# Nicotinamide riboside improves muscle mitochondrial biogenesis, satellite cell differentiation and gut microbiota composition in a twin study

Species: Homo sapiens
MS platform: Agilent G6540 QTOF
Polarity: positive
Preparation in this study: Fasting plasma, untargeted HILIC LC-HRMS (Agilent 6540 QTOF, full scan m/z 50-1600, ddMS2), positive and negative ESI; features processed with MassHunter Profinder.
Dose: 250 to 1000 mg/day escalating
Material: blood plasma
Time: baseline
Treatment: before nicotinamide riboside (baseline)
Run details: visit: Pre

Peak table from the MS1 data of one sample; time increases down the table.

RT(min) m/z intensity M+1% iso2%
0.08 306.279 4.2e2 - -
0.09 185.165 5.4e2 - -
0.09 224.128 5.1e2 - -
0.11 172.097 7.5e2 - -
0.11 256.177 4.8e2 - -
0.12 251.187 6.0e2 - -
0.12 325.204 5.4e2 - -
0.12 230.175 4.7e2 - -
0.12 255.206 4.2e2 - -
0.12 421.354 3.8e2 - -
0.13 138.103 5.4e2 - -
0.13 366.317 4.2e2 - -
0.14 125.071 4.4e2 - -
0.14 280.236 4.2e2 - -
0.14 572.456 4.0e2 - -
0.16 200.130 5.4e2 - -
0.16 178.123 5.1e2 - -
0.16 528.437 4.0e2 - -
0.17 199.181 6.3e2 - -
0.17 453.345 5.4e2 - -
0.17 396.330 4.7e2 - -
0.17 410.372 4.0e2 - -
0.17 270.276 3.9e2 - -
0.18 498.409 4.8e2 - -
0.18 201.103 4.3e2 - -
0.19 211.168 1.1e3 - -
0.19 378.325 9.0e2 - -
0.19 334.309 8.9e2 - -
0.19 290.105 5.0e2 - -
0.19 59.060 4.4e2 - -
0.19 256.174 4.1e2 - -
0.20 428.383 8.2e2 - -
0.20 208.137 4.1e2 - -
0.21 272.234 7.7e2 - -
0.21 245.196 5.6e2 - -
0.21 423.349 5.1e2 - -
0.21 198.185 4.5e2 - -
0.21 508.544 4.4e2 - -
0.21 680.512 4.0e2 - -
0.21 356.075 3.8e2 - -
0.22 227.172 1.7e3 - -
0.22 216.196 4.0e2 - -
0.23 223.217 5.7e2 - -
0.23 394.164 4.9e2 - -
0.23 111.055 4.7e2 - -
0.23 153.101 4.6e2 - -
0.23 196.147 4.6e2 - -
0.24 244.266 4.0e2 - -
0.25 234.221 8.0e2 - -
0.25 440.377 7.8e2 - -
0.25 364.142 5.3e2 - -
0.25 440.355 4.5e2 - -
0.26 365.344 7.9e2 - -
0.26 298.045 5.2e2 - -
0.26 133.077 3.8e2 - -
0.26 200.200 3.8e2 - -
0.27 225.161 4.1e2 - -
0.27 336.275 3.7e2 - -
0.28 213.142 6.9e2 - -
0.28 703.539 5.7e2 - -
0.28 547.402 4.7e2 - -
0.28 294.256 4.3e2 - -
0.29 280.239 6.6e2 - -
0.29 283.178 5.7e2 - -
0.29 123.055 5.4e2 - -
0.29 396.359 5.0e2 - -
0.29 172.098 4.8e2 - -
0.29 410.349 4.7e2 - -
0.31 145.076 5.9e2 - -
0.31 126.110 5.9e2 - -
0.31 300.291 3.9e2 - -
0.32 155.117 9.5e2 - -
0.32 195.146 8.3e2 - -
0.32 440.383 6.1e2 - -
0.32 147.982 5.5e2 - -
0.32 453.351 5.2e2 - -
0.33 325.204 5.6e2 - -
0.33 453.343 5.1e2 - -
0.33 466.375 4.6e2 - -
0.33 92.933 4.3e2 - -
0.35 266.223 1.1e3 - -
0.35 378.322 9.1e2 - -
0.35 182.985 6.3e2 - -
0.35 128.117 4.7e2 - -
0.35 200.166 4.6e2 - -
0.35 127.086 4.5e2 - -
0.35 196.151 4.5e2 - -
0.35 153.138 4.4e2 - -
0.35 142.097 4.0e2 - -
0.35 158.117 3.8e2 - -
0.36 251.185 6.1e2 - -
0.36 251.154 6.0e2 - -
0.36 224.129 5.0e2 - -
0.36 89.060 4.8e2 - -
0.36 398.374 4.7e2 - -
0.36 313.328 4.3e2 - -
0.36 437.371 3.8e2 - -
0.37 408.331 6.4e2 - -
0.37 337.325 6.0e2 - -
0.37 144.139 4.0e2 - -
0.37 240.170 4.0e2 - -
0.37 711.209 3.9e2 - -
0.38 72.044 6.9e2 - -
0.38 294.208 4.1e2 - -
0.39 209.163 5.4e2 - -
0.39 223.214 5.3e2 - -
0.39 528.436 5.0e2 - -
0.39 429.339 4.3e2 - -
0.39 152.069 3.9e2 - -
0.40 195.149 1.0e3 - -
0.40 300.199 5.7e2 - -
0.40 356.078 5.0e2 - -
0.43 587.437 2.0e3 - -
0.43 529.427 1.9e3 - -
0.43 577.335 1.4e3 - -
0.43 540.400 1.2e3 - -
0.45 602.332 1.9e3 - -
0.45 427.357 1.8e3 - -
0.45 257.227 1.6e3 - -
0.45 696.348 1.5e3 - -
0.45 301.216 1.4e3 - -
0.46 492.323 1.9e3 - -
0.46 620.342 1.8e3 - -
0.46 251.199 1.8e3 - -
0.46 497.422 1.8e3 - -
0.46 607.254 1.8e3 - -
0.46 409.371 1.4e3 - -
0.46 924.446 9.6e2 - -
0.47 391.348 1.7e3 - -
0.47 309.207 1.1e3 - -
0.48 372.348 1.2e3 - -
0.48 213.148 1.1e3 - -
0.49 639.324 1.9e3 - -
0.50 339.185 1.8e3 - -
0.50 303.233 1.4e3 - -
0.50 808.399 9.1e2 - -
0.52 754.384 2.0e3 44 -
0.52 638.335 1.8e3 - -
0.52 710.358 1.7e3 - -
0.52 882.434 1.6e3 62 -
0.52 940.473 1.5e3 48 -
0.52 766.389 1.4e3 - -
0.52 1012.497 1.4e3 - -
0.52 838.409 1.4e3 57 -
0.52 1056.522 1.1e3 - -
0.52 604.383 7.9e2 - -
0.52 145.985 7.8e2 - -
0.52 1054.509 7.5e2 - -
0.52 679.511 7.0e2 - -
0.52 399.246 5.7e2 - -
0.53 898.464 1.7e3 51 -
0.53 284.330 1.6e3 - -
0.53 840.422 1.6e3 - -
0.53 559.276 1.6e3 - -
0.53 148.112 1.5e3 - -
0.53 896.448 1.5e3 - -
0.53 1070.534 1.4e3 49 -
0.53 285.125 1.3e3 - -
0.53 337.144 1.2e3 - -
0.53 1142.562 9.6e2 - -
0.53 1186.586 8.6e2 - -
0.53 912.453 6.2e2 - -
0.54 926.462 1.9e3 63 38
0.54 301.119 1.6e3 - -
0.54 884.447 1.5e3 - -
0.54 139.123 1.5e3 - -
0.54 970.484 1.5e3 - -
0.54 256.263 1.2e3 - -
0.54 1200.600 1.1e3 - -
0.54 818.414 1.0e3 - -
0.54 510.255 9.8e2 - -
0.54 819.414 9.1e2 - -
0.54 1330.665 8.4e2 - -
0.54 1027.515 8.3e2 - -
0.54 1098.536 8.3e2 - -
0.55 1028.528 2.0e3 45 -
0.55 475.218 1.8e3 - -
0.55 123.099 1.7e3 - -
0.55 1014.511 1.6e3 - -
0.55 1158.588 1.5e3 53 -
0.55 477.233 1.4e3 - -
0.55 199.130 1.3e3 - -
0.55 239.081 1.2e3 - -
0.55 209.128 1.2e3 - -
0.55 243.135 1.2e3 - -
0.55 1144.572 1.1e3 76 -
0.55 1100.553 1.0e3 - -
0.55 724.373 9.3e2 - -
0.55 825.415 8.5e2 - -
0.55 565.567 7.0e2 - -
0.55 599.253 6.9e2 - -
0.55 890.445 6.2e2 - -
0.55 172.096 6.1e2 - -
0.55 354.335 5.5e2 - -
0.56 607.297 1.9e3 - -
0.56 428.337 1.3e3 - -
0.56 129.103 1.2e3 - -
0.56 854.434 1.1e3 - -
0.56 706.421 1.1e3 - -
0.56 642.332 9.5e2 - -
